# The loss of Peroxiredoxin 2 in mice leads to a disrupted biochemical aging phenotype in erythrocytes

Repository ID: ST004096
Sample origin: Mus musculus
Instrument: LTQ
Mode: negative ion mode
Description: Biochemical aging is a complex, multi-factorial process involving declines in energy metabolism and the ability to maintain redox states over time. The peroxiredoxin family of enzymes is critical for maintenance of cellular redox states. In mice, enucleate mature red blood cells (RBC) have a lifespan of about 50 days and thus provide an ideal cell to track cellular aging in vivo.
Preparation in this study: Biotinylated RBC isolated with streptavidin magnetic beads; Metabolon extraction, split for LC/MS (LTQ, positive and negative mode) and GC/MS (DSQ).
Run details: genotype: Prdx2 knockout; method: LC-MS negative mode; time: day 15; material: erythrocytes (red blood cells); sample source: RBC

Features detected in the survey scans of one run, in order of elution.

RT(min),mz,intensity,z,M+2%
5.71,471.5,7.2e3,-,-
5.71,224.2,6.2e3,-,-
5.71,263.2,6.1e3,-,-
5.71,451.6,4.6e3,-,-
5.71,840.6,4.4e3,-,-
5.71,582.0,3.5e3,-,-
5.71,674.6,3.2e3,-,-
5.71,402.3,1.4e4,-,-
5.71,392.5,1.2e4,-,-
5.71,886.6,1.2e4,1,-
5.71,369.2,1.0e4,-,-
5.71,871.2,8.1e3,-,-
5.71,605.6,5.4e3,-,-
5.71,618.6,4.5e3,-,-
5.71,532.4,4.2e3,-,-
5.71,595.7,3.8e3,-,-
5.71,494.1,3.4e3,-,-
5.71,390.2,3.3e3,-,-
5.72,424.5,8.0e3,-,-
5.72,747.5,6.9e3,-,-
5.72,268.4,6.7e3,-,-
5.72,869.9,6.2e3,-,-
5.72,275.1,6.0e3,-,-
5.72,414.3,4.9e3,-,-
5.72,780.7,4.2e3,-,-
5.73,882.9,7.9e3,-,-
5.73,480.3,7.7e3,-,-
5.73,482.5,7.6e3,-,-
5.73,632.1,6.2e3,-,-
5.73,689.7,4.9e3,-,-
5.73,695.6,4.3e3,-,-
5.73,479.4,1.3e4,-,-
5.73,356.3,1.3e4,-,-
5.73,398.9,9.7e3,-,-
5.73,114.2,8.7e3,-,-
5.73,746.4,7.6e3,-,-
5.73,388.9,4.9e3,-,-
5.73,377.4,3.6e3,-,-
5.73,110.2,3.2e3,-,-
5.74,863.5,7.2e3,-,-
5.74,889.8,5.8e3,-,-
5.74,382.5,4.9e3,-,-
5.75,117.2,1.5e4,-,-
5.75,838.5,1.5e4,1,-
5.75,354.5,9.3e3,-,-
5.75,400.1,8.8e3,-,-
5.75,413.0,8.5e3,-,-
5.75,374.2,7.7e3,-,-
5.75,767.6,5.9e3,-,-
5.75,597.3,5.2e3,-,-
5.75,495.1,5.1e3,-,-
5.75,422.4,4.8e3,-,-
5.75,430.4,4.0e3,-,-
5.75,818.3,3.7e3,-,-
5.75,298.4,1.4e4,-,-
5.75,883.6,9.0e3,-,-
5.75,764.5,7.5e3,-,-
5.75,386.3,6.0e3,-,-
5.75,427.2,5.3e3,-,-
5.75,623.7,4.5e3,-,-
5.75,552.7,4.5e3,-,-
5.76,401.1,1.5e4,-,-
5.76,665.9,9.9e3,-,-
5.76,286.4,9.6e3,-,-
5.76,436.4,7.7e3,-,-
5.76,609.5,6.2e3,-,-
5.76,823.2,5.6e3,-,-
5.76,217.3,5.0e3,-,-
5.76,613.4,4.5e3,-,-
5.76,682.5,3.4e3,-,-
5.76,290.3,3.0e3,-,-
5.77,594.0,1.5e4,-,-
5.77,174.2,1.1e4,-,-
5.77,634.0,1.1e4,-,-
5.77,579.9,1.0e4,-,-
5.77,903.8,9.5e3,1,-
5.77,160.3,8.8e3,-,-
5.77,641.5,8.0e3,-,-
5.77,484.9,4.6e3,-,-
5.77,181.2,1.2e4,-,-
5.77,169.2,1.2e4,-,-
5.77,648.0,7.3e3,-,-
5.77,388.3,4.3e3,-,-
5.77,438.7,4.1e3,-,-
5.77,693.4,3.8e3,-,-
5.78,236.2,1.2e4,-,-
5.78,383.3,8.9e3,-,-
5.78,374.7,4.4e3,-,-
5.78,266.3,4.2e3,-,-
5.78,521.8,2.1e3,-,-
5.79,632.8,1.3e4,-,-
5.79,392.6,1.2e4,-,-
5.79,793.5,1.1e4,-,-
5.79,778.4,1.1e4,-,-
5.79,235.3,8.7e3,-,-
5.79,467.4,6.8e3,-,-
5.79,482.5,6.6e3,-,-
5.79,466.5,4.8e3,-,-
5.79,349.3,4.2e3,-,-
5.79,361.4,3.9e3,-,-
5.79,721.6,3.9e3,-,-
5.79,661.8,7.6e3,-,-
5.79,837.3,7.4e3,-,-
5.79,556.2,6.8e3,-,-
5.79,496.4,6.0e3,-,-
5.79,596.2,5.0e3,-,-
5.79,870.3,5.0e3,-,-
5.79,542.6,4.7e3,-,-
5.79,432.6,4.2e3,-,-
5.80,646.7,8.4e3,-,-
5.80,341.3,7.8e3,-,-
5.80,348.5,7.5e3,-,-
5.80,826.4,7.0e3,-,-
5.80,505.8,6.3e3,-,-
5.80,883.2,6.0e3,-,-
5.80,692.3,5.3e3,-,-
5.80,642.5,4.5e3,-,-
5.80,520.7,4.2e3,-,-
5.80,264.2,4.1e3,-,-
5.80,736.6,2.8e3,-,-
5.81,627.4,1.4e4,1,29
5.81,396.8,1.1e4,-,-
5.81,372.3,9.4e3,-,-
5.81,653.0,6.4e3,-,-
5.81,426.4,6.2e3,-,-
5.81,619.8,4.8e3,-,-
5.81,462.4,3.6e3,-,-
5.81,596.5,3.3e3,-,-
5.81,528.4,1.4e4,-,-
5.81,818.8,9.5e3,-,-
5.81,412.9,7.8e3,-,-
5.81,397.6,7.7e3,-,-
5.81,667.5,6.2e3,-,-
5.81,732.6,5.1e3,-,-
5.81,429.3,5.0e3,-,-
5.81,845.3,4.8e3,-,-
5.81,322.2,4.6e3,-,-
5.82,776.5,8.7e3,-,-
5.82,610.9,6.8e3,-,-
5.82,722.5,6.3e3,-,-
5.82,868.1,6.1e3,-,-
5.82,564.0,6.1e3,-,-
5.82,324.7,5.7e3,-,-
5.82,693.8,4.9e3,-,-
5.82,465.5,4.9e3,-,-
5.82,440.5,4.4e3,-,-
5.82,626.7,4.3e3,-,-
5.82,780.4,4.1e3,-,-
5.82,489.3,3.0e3,-,-
5.83,120.2,1.4e4,-,-
5.83,233.3,1.4e4,-,-
5.83,373.7,1.2e4,-,-
5.83,138.2,1.1e4,-,-
5.83,400.0,6.7e3,-,-
5.83,681.0,4.7e3,-,-
5.83,852.6,4.2e3,-,-
5.83,633.1,1.0e4,-,-
5.83,451.4,9.3e3,-,-
5.83,749.2,7.3e3,-,-
5.83,391.3,6.8e3,-,-
5.83,259.2,6.5e3,-,-
5.83,609.1,6.1e3,-,-
5.83,192.2,6.1e3,-,-
5.83,654.4,6.0e3,-,-
5.83,681.4,4.0e3,-,-
5.84,570.0,1.2e4,-,-
5.84,354.8,9.4e3,-,-
5.84,402.2,8.4e3,-,-
5.84,849.2,8.2e3,-,-
5.84,170.2,8.2e3,-,-
5.84,764.3,6.7e3,-,-
5.84,865.4,6.2e3,-,-
5.84,606.5,6.1e3,-,-
5.84,302.4,6.0e3,-,-
5.84,368.4,5.9e3,-,-
5.84,258.5,5.8e3,-,-
5.84,457.3,5.5e3,-,-
5.84,380.4,5.4e3,-,-
5.84,898.7,3.5e3,-,-
5.85,594.0,1.4e4,-,-
5.85,595.1,1.3e4,1,-
5.85,420.6,1.1e4,-,-
5.85,357.1,1.1e4,-,-
5.85,645.7,8.8e3,-,-
5.85,767.6,8.5e3,-,-
5.85,818.0,7.7e3,-,-
5.85,217.0,6.9e3,-,-
5.85,442.6,6.2e3,-,-
5.85,555.5,6.2e3,-,-
5.85,674.7,4.2e3,-,-
5.85,735.8,4.2e3,-,-
5.85,726.3,4.0e3,-,-
5.85,904.5,3.8e3,-,-
5.85,590.6,3.4e3,-,-
5.85,212.2,1.3e4,-,-
5.85,634.1,1.0e4,-,-
5.85,652.7,8.7e3,-,-
5.85,369.4,8.7e3,-,-
5.85,342.9,8.3e3,-,-
5.85,871.5,8.1e3,1,-
5.85,506.0,8.0e3,-,-
5.85,823.4,7.8e3,-,-
5.85,878.7,7.6e3,-,-
5.85,610.3,6.3e3,-,-
5.85,763.9,6.0e3,-,-
5.85,863.1,5.6e3,-,-
5.85,462.8,5.6e3,-,-
5.85,323.3,5.4e3,-,-
5.85,899.7,4.3e3,-,-
5.86,537.5,1.4e4,-,-
5.86,652.0,1.1e4,-,-
5.86,296.4,1.0e4,-,-
5.86,436.5,1.0e4,-,-
5.86,870.4,8.8e3,-,-
5.86,802.9,8.3e3,-,-
5.86,416.3,6.0e3,-,-
5.86,494.4,4.7e3,-,-
5.86,748.6,3.8e3,-,-
5.87,763.4,1.1e4,-,-
5.87,310.6,6.6e3,-,-
5.87,667.9,5.8e3,-,-
5.87,240.2,5.1e3,-,-
5.87,434.4,4.3e3,-,-
5.87,568.8,4.3e3,-,-
5.87,306.3,4.0e3,-,-
5.87,490.3,3.6e3,-,-
5.87,762.6,1.2e4,-,-
5.87,460.5,1.0e4,-,-
5.87,731.5,9.3e3,1,-
5.87,888.2,8.9e3,-,-
5.87,797.5,7.1e3,-,-
5.87,452.5,6.6e3,-,-
5.87,443.4,6.5e3,-,-
5.87,562.6,5.6e3,-,-
5.87,289.2,5.2e3,-,-
5.87,388.7,2.8e3,-,-
5.88,152.2,1.5e4,-,-
5.88,638.3,8.1e3,-,-
5.88,408.0,6.5e3,-,-
5.88,507.6,6.5e3,-,-
5.88,379.3,6.2e3,-,-
5.88,881.2,6.0e3,-,-
5.88,535.9,5.4e3,-,-
5.88,637.2,5.3e3,-,-
5.88,432.6,4.8e3,-,-
5.88,387.4,4.8e3,-,-
5.88,745.5,4.4e3,-,-
5.88,532.5,3.3e3,-,-
5.88,490.8,3.0e3,-,-
5.88,812.4,2.1e3,-,-
5.89,632.3,1.3e4,-,-
5.89,354.9,1.0e4,-,-
5.89,368.9,1.0e4,-,-
5.89,394.6,7.4e3,-,-
5.89,639.3,6.7e3,-,-
5.89,734.5,6.2e3,-,-
5.89,764.6,6.0e3,-,-
5.89,426.6,3.9e3,-,-
5.89,414.5,3.8e3,-,-
5.89,774.8,1.3e4,-,-
5.89,141.2,9.2e3,-,-
5.89,398.4,7.9e3,-,-
5.89,879.5,7.3e3,-,-
5.89,481.5,7.3e3,-,-
5.89,437.5,5.8e3,-,-
5.89,558.3,4.6e3,-,-
5.89,495.4,3.7e3,-,-
5.89,520.3,3.3e3,-,-
5.89,864.6,3.2e3,-,-
5.90,828.4,1.3e4,1,-
5.90,524.8,1.1e4,-,-
5.90,538.5,1.0e4,-,-
5.90,411.6,8.7e3,-,-
5.90,616.5,8.4e3,-,-
5.90,667.5,7.7e3,-,-
5.90,556.0,7.0e3,1,-
5.90,440.8,5.9e3,-,-
5.90,476.7,5.4e3,-,-
5.90,715.7,5.4e3,-,-
5.90,867.0,5.2e3,-,-
5.90,465.7,5.1e3,-,-
5.90,608.1,4.6e3,-,-
5.91,660.7,1.1e4,-,-
5.91,633.3,8.9e3,-,-
5.91,431.3,8.2e3,-,-
5.91,721.8,7.4e3,-,-
5.91,203.1,6.9e3,-,-
5.91,691.4,6.6e3,-,-
5.91,354.1,6.4e3,-,-
5.91,636.7,6.3e3,-,-
5.91,891.8,4.2e3,-,-
5.91,810.7,3.9e3,-,-
5.91,247.2,3.4e3,-,-
5.91,335.4,3.3e3,-,-
5.91,744.7,2.6e3,-,-
5.91,483.2,1.9e3,-,-
5.91,258.7,1.0e4,-,-
5.91,462.5,7.8e3,-,-
5.91,196.2,7.5e3,-,-
5.91,709.0,7.1e3,-,-
5.91,377.4,6.2e3,-,-
5.91,693.5,5.5e3,-,-
5.91,439.5,5.4e3,-,-
5.91,275.3,5.2e3,-,-
5.91,376.3,4.3e3,-,-
5.91,642.5,4.2e3,-,-
5.91,768.5,4.1e3,-,-
5.92,116.2,9.4e3,-,-
5.92,837.0,7.9e3,-,-
5.92,435.2,4.1e3,-,-
5.92,707.0,3.2e3,-,-
5.93,401.5,1.3e4,-,-
5.93,506.3,1.1e4,-,-
5.93,338.5,8.7e3,-,-
5.93,218.2,6.8e3,-,-
5.93,651.7,6.7e3,-,-
5.93,369.4,6.6e3,-,-
5.93,357.5,5.9e3,-,-
5.93,383.4,5.0e3,-,-
5.93,467.4,4.6e3,-,-
5.93,682.1,4.5e3,-,-
5.93,692.7,3.9e3,-,-
5.93,422.4,3.8e3,-,-
5.93,909.2,3.5e3,-,-
5.93,571.1,3.4e3,-,-
5.93,654.5,3.3e3,-,-
5.93,931.1,2.9e3,-,-
5.93,399.1,1.5e4,-,-
5.93,396.6,1.3e4,-,-
5.93,327.3,1.1e4,-,-
5.93,375.3,7.4e3,-,-
5.93,337.4,7.2e3,-,-
5.93,455.4,5.2e3,-,-
5.93,429.3,4.8e3,-,-
5.93,307.3,3.4e3,-,-
5.94,805.5,9.6e3,-,-
5.94,139.2,8.8e3,-,-
5.94,315.1,7.4e3,-,-
5.94,370.3,7.0e3,-,-
5.94,803.4,6.5e3,-,-
5.94,493.5,6.2e3,-,-
5.94,505.5,6.1e3,-,-
5.94,891.2,5.0e3,-,-
5.94,905.7,4.7e3,-,-
5.94,597.5,4.5e3,-,-
5.94,471.5,3.4e3,-,-
5.95,460.1,1.3e4,-,-
5.95,395.5,1.2e4,-,-
5.95,865.6,7.2e3,-,-
5.95,246.2,5.6e3,-,-
5.95,478.4,5.5e3,-,-
5.95,413.9,5.0e3,-,-
5.95,378.2,4.9e3,-,-
5.95,631.3,3.4e3,-,-
5.95,292.3,3.4e3,-,-
5.95,437.1,3.3e3,-,-
5.95,425.4,9.9e3,-,-
5.95,622.7,8.4e3,-,-
5.95,866.4,7.6e3,-,-
5.95,202.2,6.9e3,-,-
5.95,461.3,6.9e3,-,-
5.95,421.5,5.9e3,-,-
5.95,763.8,5.3e3,-,-
5.95,427.5,4.9e3,-,-
5.95,336.4,4.6e3,-,-
5.95,598.6,3.7e3,-,-
5.95,784.5,3.0e3,-,-
5.96,564.6,1.4e4,1,-
5.96,884.7,1.0e4,-,-
5.96,674.8,5.1e3,-,-
5.97,406.9,1.5e4,-,-
5.97,412.9,1.2e4,-,-
5.97,206.2,9.9e3,-,-
5.97,433.5,6.3e3,1,-
5.97,371.3,6.2e3,-,-
5.97,358.4,4.7e3,-,-
5.97,216.2,4.7e3,-,-
5.97,708.4,4.6e3,-,-
5.97,902.1,3.2e3,-,-
5.97,329.3,1.3e4,-,-
5.97,830.4,1.2e4,-,-
5.97,168.1,1.1e4,-,-
5.97,420.4,9.5e3,-,-
5.97,386.6,7.4e3,-,-
5.97,709.4,7.4e3,-,-
5.97,389.3,6.5e3,-,-
5.97,903.4,6.0e3,-,-
5.97,479.4,5.4e3,-,-
5.97,238.4,5.4e3,-,-
5.97,477.5,5.3e3,-,-
5.97,451.6,4.5e3,-,-
5.97,715.9,3.8e3,-,-
5.98,665.7,1.2e4,-,-
5.98,595.7,9.4e3,-,-
5.98,263.3,5.6e3,-,-
5.98,387.4,4.9e3,-,-
5.98,390.4,3.8e3,-,-
5.98,655.0,3.7e3,-,-
5.98,929.9,3.2e3,-,-
5.98,745.6,2.6e3,-,-
